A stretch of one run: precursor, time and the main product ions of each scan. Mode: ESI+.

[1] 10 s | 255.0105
56.9651 100
250.0056 46
231.9950 41
73.9911 6
51.0233 6
255.0113 5
95.0491 5

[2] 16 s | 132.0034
72.9371 100
97.0076 79
55.9347 78
90.9476 58
122.0192 45
99.0030 37
71.9294 31
125.9612 23
113.9638 22
108.9582 18
107.9508 9
88.0216 8
86.0966 7
56.9653 7
90.9035 7
55.0591 5

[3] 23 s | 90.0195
56.9651 100
55.9346 18
72.9371 11

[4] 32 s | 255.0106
56.9651 100
250.0055 43
231.9949 41
74.9753 8
51.0233 7
255.0103 6
55.9347 5
95.0493 5
73.9912 5

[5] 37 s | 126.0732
56.9651 100
84.9596 73
102.9702 27
120.9808 16
71.9519 10
93.0367 9

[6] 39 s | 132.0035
97.0076 100
90.9476 86
55.9347 84
108.9582 67
122.0192 55
99.0032 38
72.9371 30
125.9610 28
71.9293 21
88.0216 19
86.0965 17
113.9635 17
107.9502 13
62.9292 12
90.9032 9
56.9651 8
78.9970 6
53.0025 6

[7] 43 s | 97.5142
56.9650 100
55.9347 94
72.9371 53
90.9476 21
87.0039 5

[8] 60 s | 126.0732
56.9651 100
84.9596 68
102.9702 23
120.9807 14
71.9519 12
93.0366 8

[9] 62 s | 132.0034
97.0076 100
90.9476 87
55.9347 84
108.9582 74
122.0192 57
99.0032 39
72.9371 35
125.9610 24
71.9293 24
113.9635 20
86.0963 20
88.0215 17
62.9293 14
56.9650 13
90.9033 12
107.9503 11
78.9969 7
126.9241 5

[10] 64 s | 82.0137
56.9651 100
58.9981 18
71.0292 16
77.0082 14
80.0343 8

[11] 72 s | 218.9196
82.9449 100
90.9767 25
159.0508 4

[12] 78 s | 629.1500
337.0616 100
315.0793 15
629.1512 13
338.0650 7
62.9819 6
132.0032 5

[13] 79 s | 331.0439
56.9651 100
287.0549 14
71.9520 7

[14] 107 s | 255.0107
56.9650 100
231.9947 33
250.0053 32
73.9913 6
95.0490 4
88.0215 4
50.0155 4

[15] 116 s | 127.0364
56.9650 100
84.9596 48
102.9702 20
93.0366 18
120.9807 13
71.9519 10
55.0545 6

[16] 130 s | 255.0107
56.9650 100
250.0057 39
231.9944 29
51.0233 7
73.9914 5
158.0271 5
230.9929 4

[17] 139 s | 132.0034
86.0963 100
97.0076 19
72.9371 18
55.9347 14
90.9476 11
122.0189 7
99.0032 6

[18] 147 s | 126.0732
56.9651 100
84.9597 70
102.9702 27
120.9808 16
93.0366 14
71.9519 12

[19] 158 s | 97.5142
56.9651 100
55.9347 76
72.9371 67
90.9476 29
56.9425 6

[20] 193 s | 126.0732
56.9651 100
84.9596 68
102.9702 24
93.0366 17
120.9808 14
71.9519 12

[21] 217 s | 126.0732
56.9651 100
84.9597 75
102.9702 24
93.0367 19
120.9808 13
71.9519 12

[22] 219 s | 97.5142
56.9651 100
55.9347 60
72.9372 45
90.9476 16

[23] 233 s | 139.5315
116.9660 100
56.9650 89
63.9425 52
74.0965 43
53.9395 10
70.9419 4
115.9701 4
57.9350 4

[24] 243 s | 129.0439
97.0076 100
55.9346 43
56.9650 18
55.0545 14
60.9579 13
88.9526 8
53.0025 8
120.0234 7
69.0697 5
57.0702 5

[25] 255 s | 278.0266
56.9651 100
250.0064 55
231.9946 37
236.0719 22
232.2173 7
266.0161 7
69.8801 6
123.1293 6
91.0790 5

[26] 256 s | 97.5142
56.9651 100
55.9346 40
72.9371 30
90.9477 17

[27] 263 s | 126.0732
56.9651 100
84.9596 68
93.0366 27
102.9702 22
120.9808 15
71.9519 12

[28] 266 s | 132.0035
97.0074 100
72.9371 96
55.9347 70
90.9476 57
122.0190 55
86.0964 54
56.9649 44
99.0032 15
88.0215 13
113.9638 12
71.9293 11
108.9581 10
90.9034 8
107.9502 7

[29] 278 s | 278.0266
56.9650 100
250.0059 51
231.9945 49
236.0717 24
114.1385 6
73.9914 5
220.0074 5
56.0144 5
256.7358 5
202.9953 5
58.9193 4

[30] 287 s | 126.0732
56.9650 100
84.9596 73
93.0366 32
102.9702 24
120.9806 12
71.9519 11
75.0262 5

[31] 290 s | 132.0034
97.0076 100
72.9371 66
122.0192 58
90.9475 51
55.9347 47
99.0031 36
86.0963 28
56.9650 14
91.9224 12
71.9293 11
88.0215 11
125.9613 8
113.9638 8
62.9725 6

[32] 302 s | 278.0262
56.9651 100
250.0056 64
231.9949 56
236.0711 20
255.0121 9
149.0232 5
91.9235 5
153.8544 5

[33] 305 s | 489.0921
421.1055 100
489.0936 13
422.1082 12
62.9820 5

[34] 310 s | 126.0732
56.9651 100
84.9596 78
93.0366 43
102.9701 27
71.9519 12
120.9808 12
75.0261 6
79.0209 4

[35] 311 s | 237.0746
56.9651 100
231.9956 12
91.9234 9
73.9912 7
126.1126 5
215.2397 5
76.1107 5

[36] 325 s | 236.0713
56.9651 100
231.9940 14
236.0704 11
73.9911 7
226.0868 6
225.0255 6
74.9962 6
71.9789 5

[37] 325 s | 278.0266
56.9651 100
250.0056 56
231.9951 53
236.0714 20
255.0109 11
273.0219 6
237.0750 4

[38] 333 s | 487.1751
487.1763 100
429.1674 9
103.0390 8
187.1875 6
482.5464 6
217.2597 6
89.9819 5
179.1794 4

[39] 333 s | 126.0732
56.9651 100
84.9596 74
93.0366 41
102.9701 18
120.9806 12
71.9519 10
75.0261 7
79.0210 5

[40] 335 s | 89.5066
56.9651 100
55.9347 25
72.9370 18

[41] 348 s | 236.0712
56.9651 100
231.9940 18
236.0710 13
55.9347 8
97.9514 7
64.8944 6
51.9883 5

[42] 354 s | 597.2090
597.2099 100
118.9715 27
62.9819 20
103.9842 10
61.9741 7
77.9688 7
147.0025 6
191.0288 5
162.9973 5
207.0239 4
91.9238 4
107.0079 2
251.0498 1
88.9972 1

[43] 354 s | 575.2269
575.2275 100
62.9820 13
103.0389 5
63.9138 4
118.9715 3
107.0080 2
142.1352 2
197.9075 2
66.9271 2
207.8140 2
50.9096 2
72.9744 2
51.9083 2
66.0135 2

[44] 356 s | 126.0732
56.9651 100
84.9596 73
93.0366 50
102.9702 25
71.9519 11
120.9809 11
75.0260 9
79.0209 7

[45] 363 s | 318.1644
56.9650 100
91.9212 11
91.9259 8
57.0187 5

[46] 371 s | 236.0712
56.9650 100
231.9951 32
236.0710 20
73.9913 7
55.9347 5
91.9216 5
189.0994 4

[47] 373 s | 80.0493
56.9651 100
80.0494 17
53.0025 16
55.0181 5

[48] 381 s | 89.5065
56.9651 100
55.9347 33
72.9370 25

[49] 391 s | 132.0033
97.0075 100
56.9651 93
122.0193 74
72.9372 62
55.9347 56
99.0032 55
90.9475 52
86.0963 33
93.0364 27
88.0215 16
108.9580 10
113.9636 9
53.0026 9
77.8876 7
78.9972 7

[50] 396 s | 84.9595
56.9650 100
84.9596 17
71.9517 11
53.0024 6

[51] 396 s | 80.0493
56.9650 100
53.0025 19
80.0495 16
63.9979 8

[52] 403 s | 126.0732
56.9651 100
93.0366 97
84.9596 90
102.9701 24
71.9518 12
75.0259 11
120.9809 10
79.0209 10
126.0733 6
95.0163 4

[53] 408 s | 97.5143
56.9650 100
55.9347 17
72.9371 12
90.9477 7
87.0042 5

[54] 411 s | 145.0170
56.9651 100
97.0076 33
122.0192 29
62.9292 20
84.9595 11
121.9661 8
137.0118 6
88.0757 5
119.0016 5

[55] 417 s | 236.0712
56.9651 100
231.9949 22
73.9914 20
236.0716 11
72.9370 5
177.0158 5

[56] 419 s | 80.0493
56.9651 100
53.0026 26
80.0494 14

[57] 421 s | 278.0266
56.9650 100
231.9955 40
250.0052 35
236.0717 10
255.0103 5

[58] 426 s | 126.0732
56.9650 100
84.9596 73
102.9701 28
93.0366 14
120.9807 14
71.9519 13

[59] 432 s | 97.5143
56.9651 100
55.9347 17
72.9370 11
90.9476 7

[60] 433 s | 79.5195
56.9651 100
53.0026 20

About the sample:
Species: Homo sapiens
Instrument: Q Exactive
Run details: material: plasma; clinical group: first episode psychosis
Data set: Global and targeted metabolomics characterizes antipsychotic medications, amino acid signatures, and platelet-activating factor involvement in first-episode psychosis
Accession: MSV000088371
